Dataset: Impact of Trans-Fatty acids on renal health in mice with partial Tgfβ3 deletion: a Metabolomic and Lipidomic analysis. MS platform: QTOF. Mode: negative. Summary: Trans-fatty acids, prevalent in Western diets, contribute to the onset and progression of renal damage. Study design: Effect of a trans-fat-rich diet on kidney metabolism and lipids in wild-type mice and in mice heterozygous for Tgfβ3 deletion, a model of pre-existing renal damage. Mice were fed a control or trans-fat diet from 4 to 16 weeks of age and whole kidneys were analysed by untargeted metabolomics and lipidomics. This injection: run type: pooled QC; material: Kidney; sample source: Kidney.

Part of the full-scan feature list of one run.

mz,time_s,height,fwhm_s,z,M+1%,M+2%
380.977,1971,7.7e4,32,1,9,-
430.973,1971,6.8e4,33,1,9,-
830.946,1971,6.2e3,639,-,-,-
316.948,1971,4.6e3,20,-,-,-
480.970,1972,5.9e4,37,1,10,-
530.967,1972,4.6e4,38,1,11,-
544.966,1972,1.2e4,38,1,14,-
780.950,1972,9.8e3,66,-,-,-
494.969,1972,7.4e3,36,1,15,-
594.963,1973,1.7e4,39,1,13,-
844.946,1976,1.9e4,65,-,-,-
396.892,1982,4.7e3,34,-,-,-
192.929,1983,6.6e3,33,-,-,-
328.903,1983,4.4e3,32,-,-,-
340.858,1985,4.7e3,33,-,-,-
104.929,1987,1.0e4,37,-,-,-
102.975,1992,4.4e3,135,-,-,-
102.934,1995,2.5e4,33,-,-,-
156.895,1996,5.3e3,91,-,-,-
162.893,1997,8.4e3,42,-,-,-
894.942,2000,1.4e4,69,-,-,-
160.893,2000,5.4e3,90,-,-,-
1033.990,2001,3.4e5,772,1,18,3
159.894,2001,4.6e3,92,-,-,-
142.944,2004,5.6e3,43,-,-,-
189.932,2006,6.4e3,30,-,-,-
146.898,2006,6.4e3,29,-,-,-
204.940,2006,5.9e3,40,-,-,-
202.939,2006,4.5e3,38,-,-,-
143.898,2006,4.5e3,37,-,-,-
140.900,2006,4.0e3,34,-,-,-
102.949,2007,5.2e4,38,1,4,-
146.938,2007,5.0e4,39,1,5,-
190.928,2007,3.6e4,41,1,5,-
944.939,2007,1.2e4,796,1,24,-
336.860,2007,7.4e3,10,-,-,-
338.862,2007,6.2e3,30,-,-,-
144.897,2007,4.7e3,38,-,-,-
207.968,2007,4.1e3,35,-,-,-
335.862,2007,4.0e3,10,-,-,-
158.979,2008,1.8e4,9,-,-,-
221.947,2008,1.8e4,706,1,9,-
58.959,2008,1.4e4,14,-,-,-
114.989,2009,1.4e4,9,1,15,13
288.936,2009,1.4e4,7,1,20,23
322.886,2009,7.5e3,9,1,19,60
319.890,2009,7.1e3,7,-,-,-
159.982,2009,4.6e3,36,-,-,-
174.956,2010,9.4e4,7,1,4,4
130.966,2010,4.9e4,6,1,3,-
304.913,2010,3.4e4,6,1,10,10
320.886,2010,2.9e4,7,-,-,-
134.865,2010,1.5e4,16,-,-,-
132.868,2010,1.2e4,9,-,-,-
136.863,2010,6.0e3,16,-,-,-
160.990,2010,4.6e3,56,-,-,-
100.953,2010,4.5e3,25,-,-,-
434.870,2010,4.4e3,7,-,-,-
450.845,2010,4.2e3,6,-,-,-
164.928,2010,4.1e3,10,-,-,-
466.822,2010,3.8e3,7,1,34,-
307.856,2011,1.1e4,32,1,15,15
136.910,2011,8.8e3,15,-,-,-
338.874,2011,8.4e3,30,-,-,-
132.959,2011,7.1e3,43,-,-,-
88.970,2011,6.7e3,45,-,-,-
93.909,2011,6.4e3,15,-,-,-
437.814,2011,6.2e3,6,-,-,-
92.920,2012,1.1e4,16,-,-,-
217.861,2012,9.3e3,44,-,-,-
191.948,2012,6.1e3,7,-,-,-
331.983,2012,5.9e3,7,-,-,-
180.900,2012,5.9e3,16,-,-,-
90.905,2012,4.6e3,18,-,-,-
278.987,2012,4.1e3,7,-,-,-
228.991,2012,3.8e3,8,-,-,-
280.984,2013,9.5e4,7,1,7,-
230.986,2013,7.5e4,7,1,5,-
580.964,2013,3.5e4,10,-,-,-
180.989,2013,3.0e4,7,1,6,-
694.957,2013,2.9e4,11,1,13,-
630.961,2013,2.7e4,12,1,13,-
130.992,2013,2.6e4,7,-,-,-
644.960,2013,2.2e4,10,1,15,-
98.955,2013,8.1e3,21,-,-,-
156.997,2013,7.9e3,6,-,-,-
381.981,2013,6.1e3,7,-,-,-
129.881,2013,5.8e3,41,-,-,-
125.873,2014,1.3e5,5,-,-,-
127.870,2014,8.6e4,5,-,-,-
160.842,2014,6.7e4,4,-,-,-
162.839,2014,6.1e4,4,1,4,32
744.954,2014,3.1e4,11,1,15,-
680.958,2014,2.5e4,11,1,15,-
197.808,2014,2.4e4,4,-,-,-
794.950,2014,2.4e4,13,1,18,-
195.811,2014,1.8e4,4,-,-,-
126.881,2014,1.7e4,9,-,-,-
129.868,2014,1.3e4,6,-,-,-
141.868,2014,1.1e4,5,-,-,-
982.990,2014,1.1e4,22,1,21,-
128.878,2014,9.9e3,8,-,-,-
363.925,2014,9.0e3,5,1,33,72
123.878,2014,7.5e3,6,-,-,-
143.866,2014,7.2e3,5,-,-,-
215.886,2014,6.8e3,5,-,-,-
293.180,2014,6.6e3,15,-,-,-
144.871,2014,6.3e3,6,-,-,-
200.864,2014,6.2e3,5,-,-,-
122.895,2014,5.6e3,5,-,-,-
233.861,2014,5.3e3,6,1,24,67
238.859,2014,5.1e3,5,-,-,-
170.871,2014,4.2e3,9,-,-,-
207.836,2014,4.0e3,5,-,-,-
730.954,2015,1.5e4,14,1,17,-
289.906,2015,1.2e4,5,1,17,79
339.201,2015,8.5e3,9,1,19,-
135.903,2015,6.1e3,14,-,-,-
326.188,2015,5.4e3,18,-,-,-
225.916,2015,5.1e3,11,-,-,-
216.894,2015,4.4e3,5,-,-,-
373.954,2016,1.8e4,10,1,26,47
91.913,2016,1.7e4,16,-,-,-
265.148,2016,1.3e4,21,1,16,6
254.937,2016,9.3e3,9,1,26,34
181.926,2016,8.6e3,10,-,-,-
299.935,2016,7.8e3,10,1,16,36
99.926,2016,7.3e3,46,-,-,-
180.917,2016,6.0e3,11,-,-,-
328.956,2016,6.0e3,11,1,32,-
116.929,2016,5.2e3,75,-,-,-
309.175,2017,5.4e3,18,-,-,-
311.169,2018,1.4e4,15,-,-,-
297.153,2018,4.0e3,18,1,24,-
174.878,2019,4.5e3,68,-,-,-
325.185,2020,3.1e4,16,-,-,-
352.856,2023,1.2e4,72,-,-,-
173.871,2023,6.7e3,56,-,-,-
147.965,2024,6.1e3,134,-,-,-
688.950,2024,4.2e3,14,1,18,-
738.946,2024,3.9e3,15,1,17,-
105.014,2024,3.8e3,49,-,-,-
180.974,2026,4.7e4,148,1,4,-
110.985,2026,1.2e4,140,-,-,-
166.995,2027,4.9e3,96,-,-,-
262.859,2027,4.6e3,74,-,-,-
136.984,2029,4.9e4,123,1,4,2
92.994,2029,1.8e4,127,-,-,-
218.869,2030,6.1e3,61,-,-,-
149.004,2031,8.8e3,77,-,-,-
235.944,2033,1.1e4,133,-,-,-
191.955,2035,5.1e3,139,-,-,-
154.975,2045,1.1e4,220,-,-,-
480.971,2057,7.0e3,39,1,14,-
530.967,2070,5.6e3,40,1,15,-
248.081,2074,4.0e3,62,-,-,-
580.964,2079,4.9e3,41,-,-,-
121.030,2391,4.0e3,9,-,-,-
213.056,2393,5.4e3,9,1,21,-
